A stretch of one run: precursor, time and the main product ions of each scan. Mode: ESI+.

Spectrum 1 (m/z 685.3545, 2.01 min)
129.1024:37 171.0766:84 228.0981:55 302.1714:330 359.1931:175 398.1679:63 483.2570:59 511.2516:74 529.2621:999 530.2654:159

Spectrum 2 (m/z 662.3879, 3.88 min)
229.1549:88 234.1240:386 249.1713:298 277.1663:999 278.1697:83 342.2391:63 362.2554:72 390.2504:406 391.2535:57

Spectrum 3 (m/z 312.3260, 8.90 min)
123.0417:53 137.0960:37 139.9268:33 181.0837:146 183.0629:73 195.0998:40 232.2335:30 255.1204:59 264.8913:33 312.3263:999

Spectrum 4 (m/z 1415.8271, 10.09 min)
119.0790:32 230.9017:31 467.1540:31 548.3022:33 649.2687:47 660.0272:39 675.6276:32 779.1334:39 807.7907:36 932.3043:35 1017.6461:34 1031.4990:38 1051.7236:48 1108.4353:33 1115.9280:35 1302.7416:34 1333.4279:40 1371.8381:999 1372.8381:247 1415.8271:797

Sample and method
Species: Bacillus sp. BK450
MS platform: Q Exactive
Run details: extract: methanol-water (1:1); method: C18 reverse phase, positive mode, Q Exactive; material: culture supernatant; strain: Bacillus sp. BK450; medium: R2A
Dataset: Populus trees 153 microbial isolates
MassIVE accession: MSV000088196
